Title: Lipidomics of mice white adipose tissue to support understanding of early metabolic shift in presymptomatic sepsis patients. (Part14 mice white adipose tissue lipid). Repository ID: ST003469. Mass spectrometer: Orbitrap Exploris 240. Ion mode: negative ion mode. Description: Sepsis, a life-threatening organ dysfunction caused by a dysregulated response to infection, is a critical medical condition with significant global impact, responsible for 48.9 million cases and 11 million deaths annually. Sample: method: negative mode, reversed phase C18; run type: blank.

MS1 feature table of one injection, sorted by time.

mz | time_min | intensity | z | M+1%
1314.119 | 14.62 | 1.2e5 | 1 | 82
263.889 | 14.62 | 1.1e5 | - | -
1367.152 | 14.65 | 2.5e5 | - | -
1293.224 | 14.67 | 9.8e5 | - | -
241.056 | 14.67 | 6.2e5 | - | -
298.047 | 14.67 | 3.6e5 | - | -
965.195 | 14.67 | 2.6e5 | - | -
1484.342 | 14.67 | 2.5e5 | 1 | 56
1470.610 | 14.67 | 2.5e5 | 2 | 120
1495.360 | 14.67 | 2.4e5 | 1 | 134
582.881 | 14.67 | 2.0e5 | - | -
1235.148 | 14.67 | 1.9e5 | - | -
878.216 | 14.67 | 1.5e5 | - | -
368.889 | 14.67 | 1.4e5 | - | -
879.214 | 14.67 | 1.4e5 | - | -
650.867 | 14.67 | 1.2e5 | - | -
572.851 | 14.67 | 1.2e5 | - | -
1482.345 | 14.67 | 1.1e5 | 1 | 134
1372.155 | 14.67 | 1.1e5 | - | -
1025.253 | 14.67 | 1.1e5 | 1 | 100
1308.187 | 14.68 | 1.0e6 | 1 | 101
240.058 | 14.68 | 8.5e5 | - | -
1173.290 | 14.68 | 6.9e5 | 1 | 100
203.087 | 14.68 | 5.2e5 | - | -
387.097 | 14.68 | 4.8e5 | 1 | 29
299.044 | 14.68 | 2.9e5 | - | -
1236.150 | 14.68 | 2.4e5 | 1 | 90
1248.307 | 14.68 | 2.3e5 | 1 | 88
203.074 | 14.68 | 2.3e5 | - | -
951.234 | 14.68 | 2.2e5 | 1 | 92
1100.275 | 14.68 | 2.1e5 | 1 | 109
1281.101 | 14.68 | 2.0e5 | - | -
1247.305 | 14.68 | 1.7e5 | - | -
1343.263 | 14.68 | 1.7e5 | - | -
1382.219 | 14.68 | 1.7e5 | 1 | 51
1099.273 | 14.68 | 1.7e5 | - | -
803.197 | 14.68 | 1.7e5 | - | -
877.216 | 14.68 | 1.7e5 | - | -
1313.188 | 14.68 | 1.6e5 | - | -
507.121 | 14.68 | 1.1e5 | - | -
